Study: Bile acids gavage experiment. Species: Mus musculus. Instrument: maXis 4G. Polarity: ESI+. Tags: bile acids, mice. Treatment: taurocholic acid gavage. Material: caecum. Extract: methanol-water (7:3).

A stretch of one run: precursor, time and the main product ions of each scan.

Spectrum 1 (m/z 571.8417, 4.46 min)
over 70% at m/z 199.1820.
30 to 70% at m/z 227.1743 342.2015.
10 to 30% at m/z 86.1017 175.1199 200.1831 201.1239 229.1207 343.2030 403.2277 516.3101.
up to 10% at m/z 110.0754 120.0838 143.1197 176.1242 185.1619 215.1412 228.1779 229.1557 230.1095 263.1369 268.1666 273.1156 290.1478 311.1614 312.1545 314.2069 325.1114 325.2036 330.1622 386.1938 425.2405 426.2067 455.2745 570.2902 571.8335.

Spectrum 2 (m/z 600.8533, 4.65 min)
over 70% at m/z 244.0938.
30 to 70% at m/z 187.0746 311.1722 329.1827 357.1753 547.3287.
10 to 30% at m/z 120.0878 143.1190 147.1141 159.0746 159.0889 171.1126 197.1276 217.1357 242.1473 270.1840 278.1536 286.1371 315.1330 355.2316 367.1601 391.2326 400.2224 428.2123 454.2972 541.2971 548.3320.
up to 10% at m/z 116.0760 129.1080 141.0666 255.1395 261.1577 337.1790 339.1727 341.1691 410.2034.

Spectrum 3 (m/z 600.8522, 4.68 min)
over 70% at m/z 244.0925.
30 to 70% at m/z 187.0710 329.1784 357.1746.
10 to 30% at m/z 86.1027 143.1204 147.1144 159.0791 185.1293 242.1469 245.0951 270.1829 278.1516 286.1403 311.1695 355.2344 391.2329 400.2144 410.2055 428.2124 541.2987 547.3273.
up to 10% at m/z 129.1038 157.1364 171.1151 315.1265 330.1796 339.1632 358.1838 383.1916 383.2564 454.2994 470.2653 490.3088 513.3071 548.3344.

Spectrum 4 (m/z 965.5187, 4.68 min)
over 70% at m/z 513.2750.
10 to 30% at m/z 452.3070 462.2661 480.2683 514.2767 538.2728 612.3423 613.3359 614.3210 615.3244 963.5602.
up to 10% at m/z 246.1006 335.1454 357.1723 376.2158 389.2658 399.2356 431.1817 447.2481 451.2667 463.2706 498.2857 499.2908 516.2942 517.3025 534.3192 539.2579 560.2637 648.3447 652.2178 656.3728 712.4267 731.3578 873.4311 939.3817 965.5186.

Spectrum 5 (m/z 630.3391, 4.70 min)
over 70% at m/z 185.1655.
30 to 70% at m/z 213.1588.
10 to 30% at m/z 86.1006 120.0847 218.1496 529.2119.
up to 10% at m/z 110.0742 147.1167 201.1073 214.1611 219.1506 229.1135 235.1072 261.1614 279.1376 303.1295 317.2124 325.1493 327.1289 328.1326 328.1882 329.1847 342.1912 376.1909 398.2124 414.1843 418.2617 419.2694 444.2547 470.2337 471.2777 488.2648 501.7502 546.3286 547.3181 627.3456.

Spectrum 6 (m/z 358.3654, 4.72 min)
over 70% at m/z 358.3660.
30 to 70% at m/z 202.2169.
10 to 30% at m/z 184.2074.
up to 10% at m/z 84.0488 95.0909 97.1066 105.0736 107.0898 109.1078 139.1131 185.2083 200.2041 201.2048 203.2223 210.1068.

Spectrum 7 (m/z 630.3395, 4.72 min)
over 70% at m/z 185.1664.
30 to 70% at m/z 213.1600.
10 to 30% at m/z 86.1016 186.1678 201.1148 212.1030 218.1525 329.1481 414.1739 418.2666 529.1979.
up to 10% at m/z 120.0839 130.0896 147.1158 180.0991 211.1457 214.1593 215.1430 229.1158 235.1068 267.1097 317.2072 328.1818 342.1877 371.1756 419.2694 444.2570 463.2657 470.2382 529.3009 530.2057 532.3998 546.3140 553.2643 628.3561 628.4207.

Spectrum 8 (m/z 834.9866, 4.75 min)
over 70% at m/z 427.2257.
30 to 70% at m/z 257.1199 299.1693 316.1968 407.2650.
10 to 30% at m/z 147.1152 171.1130 228.1347 300.1703 341.2159 389.2656 428.2262 834.9874.
up to 10% at m/z 120.0834 128.0716 166.0883 229.1501 239.1247 286.1797 355.2288 371.2553 373.2712 385.1516 410.2051 414.2191 417.2295 428.2672 429.2261 474.2501 476.2566 480.2810 524.2603 565.3006 639.3076 691.4457 833.4432.

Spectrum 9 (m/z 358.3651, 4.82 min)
over 70% at m/z 356.3501 358.3640.
30 to 70% at m/z 200.2006 202.2171.
10 to 30% at m/z 184.2082.
up to 10% at m/z 81.0779 95.0867 97.1054 105.0618 108.0850 109.1042 113.0931 117.0739 119.0902 129.0696 131.0864 133.0974 135.0481 157.0749 159.0892 161.0640 175.1069 185.2099 195.1136 198.1876 201.2080 202.1583 203.1010 203.2195 238.1250 244.1827 253.0899 253.1578 278.2525 312.2024 355.9339.

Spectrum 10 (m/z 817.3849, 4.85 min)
over 70% at m/z 373.2721.
30 to 70% at m/z 355.2615 374.2750 391.2787.
10 to 30% at m/z 371.2581 392.2876.
up to 10% at m/z 120.0815 145.1056 155.0844 157.1369 159.0919 185.1300 209.0957 213.1567 279.1692 279.2273 315.2511 333.2625 353.2435 354.2530 356.2657 357.2617 375.2741 377.1990 387.2525 389.2619 393.2827 407.2232 407.2808 408.2721 428.1739 429.2010 463.2242 482.2599 640.3276 683.3208.

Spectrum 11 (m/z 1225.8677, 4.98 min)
over 70% at m/z 817.5817.
30 to 70% at m/z 818.5848.
10 to 30% at m/z 373.2714 391.2820 409.2935 819.5883.
up to 10% at m/z 355.2616 356.2659 374.2755 392.2857 410.2967 799.5673 820.5915.

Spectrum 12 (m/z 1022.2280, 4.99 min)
over 70% at m/z 373.2713.
30 to 70% at m/z 355.2608 391.2818 817.5801 818.5835.
10 to 30% at m/z 356.2639 374.2755 392.2852 409.2927.
up to 10% at m/z 337.2484 375.2791 393.2893 407.2794 410.2955 411.2975 819.5895 820.5858.

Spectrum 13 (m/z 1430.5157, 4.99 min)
over 70% at m/z 817.5811.
30 to 70% at m/z 818.5852.
10 to 30% at m/z 819.5894.
up to 10% at m/z 355.2590 373.2716 374.2771 391.2837 392.2859 395.2902 409.2911 410.2997 818.4589 820.5897 1225.8774 1226.8781 1227.8733.

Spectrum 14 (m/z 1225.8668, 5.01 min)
over 70% at m/z 817.5807.
30 to 70% at m/z 373.2720 818.5847.
10 to 30% at m/z 355.2606 391.2835 409.2931 819.5872.
up to 10% at m/z 356.2640 374.2761 375.2764 392.2864 393.2877 407.2767 410.2953 799.5692 800.5754 815.5613 820.5943.

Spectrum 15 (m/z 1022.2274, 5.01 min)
over 70% at m/z 373.2731.
30 to 70% at m/z 355.2627 391.2845 817.5865.
10 to 30% at m/z 374.2739 392.2927 409.2909 818.5822.
up to 10% at m/z 185.1007 188.0699 257.0907 284.1573 304.1693 305.1485 305.1854 306.1501 356.2674 373.2036 391.2219 393.2905 407.2740 410.3058 417.2802 422.2484 426.3201 609.3135 610.3295 611.3328 614.3577 687.2836 816.9426 819.5042 819.5861 820.6039 951.3082 1020.4305.

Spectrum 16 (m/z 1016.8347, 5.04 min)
over 70% at m/z 609.3251.
30 to 70% at m/z 305.1852 373.2725 610.3365.
10 to 30% at m/z 175.1196 305.1450 306.1825 391.2779 545.3090 607.3173 817.5847.
up to 10% at m/z 116.0758 176.1227 180.1025 193.1223 211.1083 243.1370 268.1245 287.1367 301.1497 303.1330 355.2608 356.2437 374.2853 410.2329 417.2479 546.2985 603.2910 607.2755 608.3071 610.2664 611.3578 673.3590 774.4128 817.5463 946.4877.

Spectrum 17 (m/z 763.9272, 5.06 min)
over 70% at m/z 355.2420.
30 to 70% at m/z 300.1550.
10 to 30% at m/z 201.1222 229.1169 353.2328 355.1848 356.2440 373.2750 413.2373 472.2744 526.3204 639.4077.
up to 10% at m/z 136.0815 175.1441 237.1089 243.1325 276.1523 287.0836 301.2184 321.2007 335.2273 337.2325 362.2421 374.2700 385.2527 391.2725 407.2758 413.1613 414.2400 473.2738 498.3435 527.3322 587.3130 640.4011 696.4339 700.3861.

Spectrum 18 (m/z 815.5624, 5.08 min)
over 70% at m/z 353.2458 355.2616 373.2714.
30 to 70% at m/z 371.2569 389.2672.
10 to 30% at m/z 271.1682 335.2355 337.2498 354.2492 356.2642 372.2591 374.2766 390.2689.
up to 10% at m/z 159.1190 161.1310 173.1337 193.1221 195.1373 209.1379 227.1422 245.1523 255.2084 272.1744 285.1873 311.2042 317.2233 319.2373 336.2399 338.2575 343.2647 357.2679 375.2823 391.2809 392.2882 407.2783 408.2787.

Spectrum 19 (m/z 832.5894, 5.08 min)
over 70% at m/z 353.2462 389.2669.
30 to 70% at m/z 371.2566 424.3043 429.2592.
10 to 30% at m/z 335.2361 354.2490 355.2608 373.2723 390.2706 407.2784 425.3088.
up to 10% at m/z 245.1549 271.1696 272.1736 297.1947 317.2233 336.2375 337.2467 356.2639 371.2037 372.2584 374.2762 391.2752 392.2837 408.2819 409.2854 425.2336 426.2376 426.3165 427.2580 427.3218 430.2632 431.2800 447.2694 448.2811.

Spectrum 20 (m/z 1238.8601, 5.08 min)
over 70% at m/z 424.3035.
10 to 30% at m/z 389.2673 425.3067 813.5527 830.5731 831.5817.
up to 10% at m/z 353.2483 354.2518 371.2590 373.2726 374.2733 379.2930 390.2683 391.2826 407.2798 408.2856 426.3149 429.2589 430.2525 431.2727 447.2679 814.5474 815.5568 816.5674 817.5748 832.5754 833.5306 833.5974 835.5284 836.5330 837.5439.

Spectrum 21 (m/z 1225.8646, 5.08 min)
over 70% at m/z 373.2736.
30 to 70% at m/z 389.2671 407.2757 815.5670.
10 to 30% at m/z 353.2467 355.2620 374.2766 390.2735 391.2811 408.2803 813.5529 814.5554 816.5720 817.5774.
up to 10% at m/z 120.0853 279.1254 354.2484 356.2656 371.2598 372.2605 374.2233 375.2789 379.3008 389.2141 392.2853 399.1830 409.2802 412.3017 424.3208 431.2897 779.5348 795.5293 797.5526 818.5807 819.5935 1152.1071.

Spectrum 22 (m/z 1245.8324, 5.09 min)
over 70% at m/z 429.2594 835.5356.
30 to 70% at m/z 430.2604 836.5338 837.5442.
10 to 30% at m/z 379.2923 424.3030 431.2772 447.2724 838.5396.
up to 10% at m/z 207.0606 221.1406 353.2492 366.1423 373.2729 374.2624 380.3002 386.1122 389.2600 390.2811 407.2816 409.2864 425.3101 426.3160 430.1957 432.2244 432.2717 448.2742 472.2629 816.5668 817.5675 839.5510 840.5856 1093.5574 1193.3157 1205.9579.

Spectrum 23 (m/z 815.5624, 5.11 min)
over 70% at m/z 353.2462 355.2618 373.2722 389.2670.
30 to 70% at m/z 354.2496 371.2586 407.2781.
10 to 30% at m/z 335.2354 356.2652 372.2591 374.2755 390.2714 408.2819.
up to 10% at m/z 110.0760 161.1292 175.1487 193.1220 243.1361 245.1559 253.1582 271.1699 272.1755 285.1808 297.1836 317.2265 319.2355 325.2544 336.2405 337.2546 357.2626 361.2843 375.2776 379.2995 391.2827 409.2572 409.2842.

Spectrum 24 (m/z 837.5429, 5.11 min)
over 70% at m/z 429.2599.
30 to 70% at m/z 430.2651.
10 to 30% at m/z 431.2746.
up to 10% at m/z 110.0693 177.0578 180.1039 217.1295 298.2001 314.6970 317.2042 353.2487 354.2446 355.2596 356.2584 361.2853 372.2630 373.2710 374.2702 379.2913 389.2659 390.2753 391.2748 407.2731 408.2818 410.2506 418.2295 426.3203 427.2537 427.3218 429.1434 432.2739 447.1992 447.2716 448.2780 449.2785 479.1666.

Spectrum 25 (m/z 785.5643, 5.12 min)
over 70% at m/z 379.2945.
30 to 70% at m/z 361.2829.
10 to 30% at m/z 362.2868 380.2973.
up to 10% at m/z 120.0856 180.0992 185.0914 187.1502 201.1242 227.1735 229.1607 257.1528 261.1744 268.1561 273.1931 307.2645 343.1465 344.2516 345.2684 353.2430 355.2587 361.2258 363.2923 365.3093 376.2165 377.1929 377.2252 378.1844 379.1970 379.2511 380.2428 381.2134 381.3085 383.3219 540.2783 544.2693.

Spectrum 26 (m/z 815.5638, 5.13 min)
over 70% at m/z 355.2614 373.2714.
30 to 70% at m/z 353.2469 389.2646.
10 to 30% at m/z 337.2562 356.2662 371.2553 374.2735 391.2822 407.2776.
up to 10% at m/z 159.1165 161.1343 173.1319 180.1054 193.1240 195.1364 201.1240 213.1623 226.1214 241.1919 245.1544 271.1679 313.2166 319.2429 335.2368 336.2385 343.2648 354.2479 357.2697 372.2601 379.2923 390.2682 392.2857 407.2251 408.2811 409.2167.

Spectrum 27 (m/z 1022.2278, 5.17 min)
over 70% at m/z 391.2819.
30 to 70% at m/z 373.2719 817.5814.
10 to 30% at m/z 355.2629 374.2752 392.2852 818.5847.
up to 10% at m/z 356.2661 375.2779 393.2901 409.2867 799.5705 800.5654 819.5880 820.5950.

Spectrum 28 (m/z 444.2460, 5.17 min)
over 70% at m/z 138.0941.
30 to 70% at m/z 251.1740.
10 to 30% at m/z 122.0637 139.0990 207.1498.
up to 10% at m/z 110.1004 118.0778 120.0844 121.0977 130.0520 131.0860 131.1206 133.0957 135.0842 140.1053 141.1029 142.0580 146.1044 147.1205 149.0950 151.0823 166.0902 181.1265 183.1186 187.1098 189.1284 199.1111 208.1492 223.1784 235.1407 252.1772 279.1750 297.1591 333.2576 358.1928 444.2513.

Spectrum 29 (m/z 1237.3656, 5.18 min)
over 70% at m/z 391.2845 426.3211 817.5821.
30 to 70% at m/z 373.2728 818.5887 839.5577.
10 to 30% at m/z 374.2739 392.2929 424.3002 427.3383 431.2740 819.5909 840.5753 841.5659.
up to 10% at m/z 145.1017 147.0457 204.0876 354.2515 355.2567 407.2429 425.2984 429.1897 432.2827 490.2449 799.5809 815.5535 819.3229 829.3665 829.4538 830.5076 831.3545 832.5760 832.6411 837.5599 839.6566 1060.4291.

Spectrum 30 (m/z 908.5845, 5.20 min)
over 70% at m/z 464.2809.
30 to 70% at m/z 465.2890 482.2946 500.2983.
10 to 30% at m/z 466.2823 483.2908 501.3125.
up to 10% at m/z 84.0532 86.1007 110.0792 129.1069 130.0670 136.0779 173.0912 180.0793 197.9201 228.1321 229.1512 230.1626 246.1077 281.1601 355.2532 387.2452 389.2720 430.2229 431.2386 431.2804 432.2646 480.2778 484.2788 497.2610 498.3409 499.2941 502.2738 502.3116 504.2938.
